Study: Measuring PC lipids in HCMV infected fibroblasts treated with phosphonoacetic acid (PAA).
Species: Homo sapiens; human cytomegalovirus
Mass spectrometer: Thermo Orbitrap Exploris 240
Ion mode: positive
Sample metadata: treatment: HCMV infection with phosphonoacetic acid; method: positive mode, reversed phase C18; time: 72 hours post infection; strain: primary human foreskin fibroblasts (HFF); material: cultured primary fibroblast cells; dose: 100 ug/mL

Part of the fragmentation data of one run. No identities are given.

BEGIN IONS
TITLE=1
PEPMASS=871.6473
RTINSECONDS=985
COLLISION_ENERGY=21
209.201 100
267.266 12
569.054 15
636.179 14
END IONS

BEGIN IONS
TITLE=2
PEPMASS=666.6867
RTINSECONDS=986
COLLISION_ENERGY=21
85.900 5
102.128 100
173.205 6
271.987 5
275.898 5
302.914 6
532.114 7
535.098 6
554.333 6
565.567 14
598.695 5
655.948 7
666.687 23
END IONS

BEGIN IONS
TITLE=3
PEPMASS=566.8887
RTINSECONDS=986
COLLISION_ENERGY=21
67.934 20
95.873 19
158.964 60
203.085 100
281.296 30
282.280 55
283.282 47
299.305 47
310.310 54
311.314 55
327.337 23
328.341 47
369.163 23
430.913 35
END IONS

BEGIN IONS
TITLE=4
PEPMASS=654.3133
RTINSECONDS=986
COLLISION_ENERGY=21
88.112 100
429.285 24
520.677 26
605.033 19
END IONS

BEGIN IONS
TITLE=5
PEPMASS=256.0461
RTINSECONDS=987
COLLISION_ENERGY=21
125.107 8
194.009 60
256.046 100
END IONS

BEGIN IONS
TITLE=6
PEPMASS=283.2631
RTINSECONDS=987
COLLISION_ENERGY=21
52.903 5
88.888 6
89.060 7
99.048 7
133.086 9
239.960 6
283.263 100
END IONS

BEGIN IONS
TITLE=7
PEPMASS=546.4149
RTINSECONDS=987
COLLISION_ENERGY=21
57.986 45
64.977 50
156.138 100
246.195 53
318.386 53
333.402 50
528.564 57
END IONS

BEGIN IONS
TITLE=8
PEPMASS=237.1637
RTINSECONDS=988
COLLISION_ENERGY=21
50.942 2
53.052 2
69.089 2
73.942 2
107.086 2
121.905 2
131.086 38
222.140 5
237.164 100
END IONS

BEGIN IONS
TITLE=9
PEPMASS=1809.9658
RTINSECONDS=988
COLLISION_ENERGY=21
214.011 81
218.857 85
628.836 87
720.186 83
733.561 100
1034.441 83
1726.173 93
END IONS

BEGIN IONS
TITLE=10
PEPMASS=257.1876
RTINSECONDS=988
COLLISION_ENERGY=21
50.072 1
53.019 1
58.949 1
172.090 1
195.013 3
196.005 2
257.188 100
END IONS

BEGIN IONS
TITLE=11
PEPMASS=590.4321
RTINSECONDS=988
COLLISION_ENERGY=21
102.128 100
156.152 13
355.751 15
417.266 16
478.375 17
584.204 16
590.430 23
END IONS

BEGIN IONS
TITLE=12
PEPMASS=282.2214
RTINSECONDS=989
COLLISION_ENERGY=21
125.059 4
223.085 4
226.001 4
282.222 100
END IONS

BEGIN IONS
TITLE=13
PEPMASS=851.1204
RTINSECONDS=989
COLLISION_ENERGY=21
170.154 100
188.164 68
295.359 51
361.863 54
END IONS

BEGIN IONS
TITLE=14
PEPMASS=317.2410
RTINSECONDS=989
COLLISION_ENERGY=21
50.960 10
82.038 10
89.036 10
102.128 100
177.115 10
215.963 10
END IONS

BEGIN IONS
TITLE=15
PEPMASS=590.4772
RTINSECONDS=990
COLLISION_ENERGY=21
64.978 18
70.897 15
102.128 100
122.152 16
234.834 17
253.903 16
364.703 16
END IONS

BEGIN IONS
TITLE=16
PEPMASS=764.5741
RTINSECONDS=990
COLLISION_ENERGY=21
102.128 100
764.574 35
END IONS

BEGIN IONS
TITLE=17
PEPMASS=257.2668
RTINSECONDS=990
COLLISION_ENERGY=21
51.964 1
102.000 1
118.012 1
195.013 2
196.005 2
257.267 100
END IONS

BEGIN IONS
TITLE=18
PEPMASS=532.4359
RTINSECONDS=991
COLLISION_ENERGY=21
71.991 20
123.941 25
142.123 100
154.030 20
174.029 24
197.007 21
212.190 22
301.229 22
477.172 23
END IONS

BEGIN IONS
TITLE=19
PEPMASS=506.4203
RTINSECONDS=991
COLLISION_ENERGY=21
102.128 95
132.074 82
221.053 100
446.967 85
451.003 85
END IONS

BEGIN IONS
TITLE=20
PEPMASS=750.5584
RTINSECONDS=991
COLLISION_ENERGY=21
88.112 100
750.559 58
END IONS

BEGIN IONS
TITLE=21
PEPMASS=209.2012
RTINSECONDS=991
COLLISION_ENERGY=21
127.123 1
149.023 4
209.201 100
END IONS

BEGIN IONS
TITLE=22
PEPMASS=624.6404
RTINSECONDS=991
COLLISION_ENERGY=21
82.971 22
88.112 100
93.926 18
404.192 23
513.256 65
526.187 21
566.569 35
569.318 49
END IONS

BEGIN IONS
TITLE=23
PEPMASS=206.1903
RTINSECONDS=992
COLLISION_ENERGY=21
125.107 10
161.052 5
206.190 100
END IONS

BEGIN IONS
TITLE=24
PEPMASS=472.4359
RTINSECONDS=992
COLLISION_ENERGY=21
70.939 24
84.916 24
102.128 100
129.989 28
155.895 26
179.833 25
315.344 29
456.337 29
END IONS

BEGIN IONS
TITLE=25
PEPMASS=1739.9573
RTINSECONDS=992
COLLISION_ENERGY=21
156.015 84
185.706 71
188.067 89
259.800 87
295.216 82
338.194 99
360.162 78
484.672 100
1029.569 90
END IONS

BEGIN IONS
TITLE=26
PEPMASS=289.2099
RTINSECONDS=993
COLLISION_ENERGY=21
50.092 14
69.462 13
80.185 13
82.160 14
88.112 100
97.529 12
106.187 16
111.063 13
114.529 12
173.279 12
189.444 15
202.004 12
257.472 13
END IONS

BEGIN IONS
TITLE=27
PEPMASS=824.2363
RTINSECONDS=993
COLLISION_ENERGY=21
261.083 91
397.100 85
470.727 89
497.737 85
664.859 100
END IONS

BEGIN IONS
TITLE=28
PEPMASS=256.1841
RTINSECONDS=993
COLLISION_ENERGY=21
88.076 1
125.107 1
194.009 4
256.184 100
END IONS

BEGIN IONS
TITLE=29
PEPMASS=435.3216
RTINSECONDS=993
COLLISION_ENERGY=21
62.943 23
93.087 24
94.907 23
146.002 24
182.085 24
272.284 24
435.326 100
END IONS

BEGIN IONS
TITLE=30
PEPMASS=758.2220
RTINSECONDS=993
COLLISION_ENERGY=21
149.045 8
221.085 6
225.043 5
239.095 4
281.051 13
299.062 31
341.018 10
355.069 17
359.029 18
415.037 15
429.088 12
503.107 11
530.696 3
758.221 100
END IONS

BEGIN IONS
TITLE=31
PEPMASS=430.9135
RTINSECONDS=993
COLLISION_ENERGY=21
57.914 4
60.081 14
64.978 6
65.999 4
84.013 4
124.096 5
158.964 100
430.915 12
END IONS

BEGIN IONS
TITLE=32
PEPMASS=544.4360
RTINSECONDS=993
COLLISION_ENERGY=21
96.893 73
100.119 82
227.083 100
267.966 76
290.329 81
316.358 79
355.071 78
407.182 87
420.717 79
538.123 92
END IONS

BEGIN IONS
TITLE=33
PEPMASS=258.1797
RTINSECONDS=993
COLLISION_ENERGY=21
51.954 3
196.006 9
258.179 100
END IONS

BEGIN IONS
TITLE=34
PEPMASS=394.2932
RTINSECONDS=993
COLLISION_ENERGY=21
109.913 25
150.027 42
151.028 39
209.117 100
316.803 28
394.298 37
END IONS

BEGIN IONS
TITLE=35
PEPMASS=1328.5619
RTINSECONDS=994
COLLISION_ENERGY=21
151.813 82
172.081 100
198.062 84
207.790 76
237.074 94
264.800 93
273.917 91
400.436 81
469.051 80
589.783 79
869.987 100
875.999 79
919.520 92
END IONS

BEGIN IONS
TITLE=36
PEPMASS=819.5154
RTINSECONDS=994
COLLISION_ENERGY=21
134.085 100
155.939 94
438.205 90
663.001 80
803.631 99
END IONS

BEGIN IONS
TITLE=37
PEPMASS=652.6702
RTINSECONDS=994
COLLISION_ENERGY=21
77.959 7
88.112 100
107.867 8
360.398 7
446.488 7
463.056 7
548.812 7
565.569 10
571.202 8
641.248 7
652.670 36
END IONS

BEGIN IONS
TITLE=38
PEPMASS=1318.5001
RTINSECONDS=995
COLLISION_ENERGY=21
168.437 90
186.357 100
908.342 96
END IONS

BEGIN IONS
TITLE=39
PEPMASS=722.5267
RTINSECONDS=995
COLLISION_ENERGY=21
83.924 2
117.913 3
365.264 2
495.267 8
551.328 26
607.391 27
663.453 27
722.527 100
END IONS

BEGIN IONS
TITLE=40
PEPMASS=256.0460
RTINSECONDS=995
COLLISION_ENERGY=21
88.076 8
194.009 56
256.046 100
END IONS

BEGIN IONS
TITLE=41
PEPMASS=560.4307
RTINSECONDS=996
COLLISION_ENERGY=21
79.048 48
112.120 44
158.964 64
170.154 100
284.067 46
290.739 58
386.667 52
409.054 40
END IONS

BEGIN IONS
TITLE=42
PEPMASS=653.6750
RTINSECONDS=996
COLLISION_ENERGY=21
86.983 14
88.112 100
89.115 21
168.193 15
203.085 67
236.905 15
248.306 14
296.052 14
603.917 16
653.674 23
END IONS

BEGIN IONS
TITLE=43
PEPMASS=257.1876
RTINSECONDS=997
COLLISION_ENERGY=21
154.062 1
194.009 1
195.012 3
196.006 2
257.188 100
END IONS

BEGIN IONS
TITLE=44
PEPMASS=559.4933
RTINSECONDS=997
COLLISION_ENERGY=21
228.226 43
313.853 42
475.401 71
517.444 100
END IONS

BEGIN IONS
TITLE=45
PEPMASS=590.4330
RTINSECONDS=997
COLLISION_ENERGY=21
102.128 100
155.140 10
292.785 12
312.872 12
590.434 18
END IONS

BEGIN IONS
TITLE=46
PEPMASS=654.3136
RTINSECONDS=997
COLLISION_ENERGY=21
84.890 20
88.112 100
121.946 21
127.105 19
148.982 19
241.121 19
352.953 21
354.936 20
END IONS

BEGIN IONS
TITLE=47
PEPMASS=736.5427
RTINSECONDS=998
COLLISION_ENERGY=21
102.127 4
135.836 3
145.008 3
182.042 3
182.178 3
315.923 3
495.266 4
551.328 6
569.469 3
586.397 3
607.390 14
663.453 15
691.845 3
736.542 100
END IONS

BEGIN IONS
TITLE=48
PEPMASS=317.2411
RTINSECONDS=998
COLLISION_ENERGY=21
54.898 8
91.061 9
102.128 100
200.041 10
266.727 9
END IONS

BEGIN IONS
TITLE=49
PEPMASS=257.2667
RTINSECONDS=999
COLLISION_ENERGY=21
50.905 1
51.020 1
54.044 1
194.010 1
195.013 2
196.005 2
257.267 100
END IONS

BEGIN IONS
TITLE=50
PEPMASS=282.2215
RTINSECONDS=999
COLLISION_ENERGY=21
55.072 4
103.949 5
107.107 4
221.260 4
240.243 4
260.977 4
262.259 4
282.222 100
END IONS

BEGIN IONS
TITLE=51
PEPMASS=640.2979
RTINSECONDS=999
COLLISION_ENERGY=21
102.128 100
173.980 13
296.858 15
299.267 14
318.273 14
373.905 13
396.658 13
END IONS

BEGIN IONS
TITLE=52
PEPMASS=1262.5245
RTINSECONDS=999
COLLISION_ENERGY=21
427.248 100
625.064 96
680.102 92
1025.584 98
END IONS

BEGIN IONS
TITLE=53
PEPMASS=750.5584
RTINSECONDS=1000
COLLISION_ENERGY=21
88.112 100
750.558 52
END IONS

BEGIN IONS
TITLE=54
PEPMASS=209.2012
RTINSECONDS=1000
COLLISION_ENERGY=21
149.023 4
167.034 1
209.201 100
END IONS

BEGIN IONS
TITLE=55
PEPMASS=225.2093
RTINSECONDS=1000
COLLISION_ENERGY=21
88.112 18
100.112 100
102.128 100
END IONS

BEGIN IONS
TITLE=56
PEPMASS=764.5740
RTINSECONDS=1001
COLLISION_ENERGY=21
102.128 100
764.574 39
END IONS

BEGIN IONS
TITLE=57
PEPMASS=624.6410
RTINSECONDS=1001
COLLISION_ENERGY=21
75.892 7
88.112 100
158.964 6
166.993 6
192.967 6
221.085 8
236.823 6
243.117 6
295.104 9
476.072 7
525.385 7
565.569 20
624.635 44
END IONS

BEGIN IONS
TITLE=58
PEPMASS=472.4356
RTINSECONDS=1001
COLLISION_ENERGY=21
51.655 34
102.128 100
121.099 47
158.542 36
165.880 37
232.519 31
338.480 39
END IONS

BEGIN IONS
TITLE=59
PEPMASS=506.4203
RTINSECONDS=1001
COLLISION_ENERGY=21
80.432 98
84.494 88
99.217 100
162.227 91
323.624 94
499.815 92
END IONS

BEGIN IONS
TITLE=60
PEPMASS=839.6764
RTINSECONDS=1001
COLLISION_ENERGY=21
158.964 59
166.208 53
202.090 91
211.098 54
229.762 56
258.317 64
359.650 56
836.760 100
END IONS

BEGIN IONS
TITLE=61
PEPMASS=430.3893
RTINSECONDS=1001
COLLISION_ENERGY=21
60.081 12
64.977 12
113.994 4
158.964 100
199.226 4
262.826 4
311.293 5
345.150 4
345.826 4
430.387 13
END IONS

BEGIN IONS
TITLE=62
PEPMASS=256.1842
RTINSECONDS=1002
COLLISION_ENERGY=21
88.076 1
125.107 1
157.079 1
194.009 4
256.184 100
END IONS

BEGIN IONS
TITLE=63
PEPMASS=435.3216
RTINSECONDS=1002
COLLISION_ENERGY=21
79.878 19
87.973 17
122.038 21
338.323 19
435.327 100
END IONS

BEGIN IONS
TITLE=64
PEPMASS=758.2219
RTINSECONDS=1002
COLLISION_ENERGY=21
149.045 6
221.085 6
225.043 3
239.095 4
281.051 15
285.009 3
299.062 25
341.018 7
355.070 10
359.029 14
415.036 14
429.088 8
503.107 11
758.221 100
END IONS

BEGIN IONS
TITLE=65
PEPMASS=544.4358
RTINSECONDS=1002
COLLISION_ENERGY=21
115.920 48
136.959 50
173.096 52
227.083 100
231.922 60
295.871 51
345.065 54
END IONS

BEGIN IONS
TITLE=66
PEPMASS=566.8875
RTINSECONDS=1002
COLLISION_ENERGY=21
64.978 32
83.105 31
158.965 62
263.840 30
282.279 43
283.283 83
299.307 49
300.308 49
311.313 68
327.336 47
328.341 100
351.318 32
408.290 31
430.913 62
END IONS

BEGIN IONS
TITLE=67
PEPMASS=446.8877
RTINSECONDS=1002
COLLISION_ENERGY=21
55.300 38
56.276 40
68.442 38
75.475 38
77.376 37
103.655 43
149.024 71
174.938 100
339.162 39
END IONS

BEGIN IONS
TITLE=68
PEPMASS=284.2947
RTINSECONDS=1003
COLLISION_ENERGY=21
88.076 1
284.294 100
END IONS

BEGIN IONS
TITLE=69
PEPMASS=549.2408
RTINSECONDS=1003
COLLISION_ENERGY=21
64.977 84
141.181 69
172.096 76
253.260 77
280.343 88
413.266 100
549.240 84
END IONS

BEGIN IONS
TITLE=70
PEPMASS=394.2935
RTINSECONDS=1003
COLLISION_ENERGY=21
91.027 30
93.031 30
209.041 28
209.118 100
220.093 32
238.162 30
394.299 40
END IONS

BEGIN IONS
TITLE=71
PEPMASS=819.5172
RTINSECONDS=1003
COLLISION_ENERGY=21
138.997 40
156.175 100
300.218 47
674.453 43
733.520 43
END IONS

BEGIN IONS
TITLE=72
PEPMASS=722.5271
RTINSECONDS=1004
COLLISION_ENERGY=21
150.852 2
180.995 2
214.835 2
495.265 9
551.328 17
607.390 24
663.453 30
664.456 3
722.527 100
END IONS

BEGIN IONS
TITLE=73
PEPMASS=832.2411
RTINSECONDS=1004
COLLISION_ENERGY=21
170.190 27
221.084 22
257.208 21
272.316 20
281.052 25
299.062 28
299.716 20
301.204 21
355.070 100
356.071 77
508.922 21
712.896 23
728.972 23
END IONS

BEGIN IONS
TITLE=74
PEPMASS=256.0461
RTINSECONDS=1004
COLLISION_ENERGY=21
88.076 7
125.107 13
194.009 59
256.046 100
END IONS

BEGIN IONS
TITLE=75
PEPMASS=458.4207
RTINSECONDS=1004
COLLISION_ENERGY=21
58.485 81
66.296 86
66.871 87
68.329 78
78.398 83
111.341 79
115.574 88
129.042 100
134.535 86
161.555 88
164.363 75
209.549 92
374.643 82
END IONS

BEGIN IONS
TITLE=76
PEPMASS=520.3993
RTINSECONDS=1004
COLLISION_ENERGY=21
80.076 74
102.128 96
106.903 88
140.964 94
401.387 88
409.239 85
464.241 100
END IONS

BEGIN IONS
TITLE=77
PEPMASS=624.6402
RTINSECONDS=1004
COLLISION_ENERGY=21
88.112 100
114.884 15
126.047 13
158.964 17
178.909 17
190.836 17
199.245 17
513.254 38
538.541 18
569.316 19
END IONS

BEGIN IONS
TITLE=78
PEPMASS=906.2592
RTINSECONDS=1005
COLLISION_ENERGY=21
159.207 17
304.858 22
355.071 28
379.773 16
388.068 21
402.812 18
416.877 19
429.088 25
431.257 18
438.816 17
443.171 22
483.286 18
562.251 20
906.260 100
END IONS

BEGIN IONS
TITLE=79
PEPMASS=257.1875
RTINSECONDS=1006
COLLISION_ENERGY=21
81.956 1
126.911 1
177.997 1
195.012 2
257.188 100
END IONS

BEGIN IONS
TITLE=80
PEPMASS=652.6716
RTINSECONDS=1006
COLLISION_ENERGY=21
75.042 21
78.036 22
88.112 100
139.832 18
191.174 21
202.096 23
284.246 21
301.360 25
END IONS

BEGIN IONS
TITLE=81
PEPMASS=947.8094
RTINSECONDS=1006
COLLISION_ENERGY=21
195.227 58
274.298 58
306.167 54
327.023 54
335.794 57
697.840 59
942.863 100
END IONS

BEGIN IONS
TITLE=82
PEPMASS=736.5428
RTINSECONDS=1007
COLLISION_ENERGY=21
111.049 3
136.891 3
199.149 3
495.265 4
529.500 3
551.327 9
568.298 3
607.391 16
663.454 16
736.542 100
END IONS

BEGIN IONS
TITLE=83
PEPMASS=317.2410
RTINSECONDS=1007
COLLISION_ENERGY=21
100.056 8
102.128 100
118.092 8
134.847 8
137.115 7
143.919 8
155.974 7
END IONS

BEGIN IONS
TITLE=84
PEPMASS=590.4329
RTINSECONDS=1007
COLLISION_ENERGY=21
102.128 100
136.177 14
342.384 18
344.213 16
380.367 18
453.822 19
467.962 15
527.297 16
559.111 24
563.762 19
590.428 26
END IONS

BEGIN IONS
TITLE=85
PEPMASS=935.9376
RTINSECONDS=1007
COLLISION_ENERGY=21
209.402 100
664.213 75
680.220 77
END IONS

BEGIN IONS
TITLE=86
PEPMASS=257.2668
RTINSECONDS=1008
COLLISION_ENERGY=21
70.103 1
118.860 1
150.162 1
195.012 3
196.005 2
257.267 100
END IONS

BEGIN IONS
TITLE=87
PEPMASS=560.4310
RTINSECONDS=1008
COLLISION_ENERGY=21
64.977 86
170.154 100
313.888 88
347.161 76
END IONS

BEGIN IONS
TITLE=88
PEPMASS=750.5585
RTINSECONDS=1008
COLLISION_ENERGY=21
88.112 100
750.558 56
END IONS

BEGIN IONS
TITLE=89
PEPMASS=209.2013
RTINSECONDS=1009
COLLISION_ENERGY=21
149.023 3
167.034 1
209.201 100
END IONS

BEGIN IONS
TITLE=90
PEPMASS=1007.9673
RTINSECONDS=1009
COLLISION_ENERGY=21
146.836 88
215.227 86
293.263 99
367.724 87
374.189 89
448.261 89
489.398 94
635.123 80
827.023 100
951.924 89
END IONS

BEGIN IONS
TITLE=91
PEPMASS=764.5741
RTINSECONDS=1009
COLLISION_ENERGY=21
102.128 100
764.574 35
END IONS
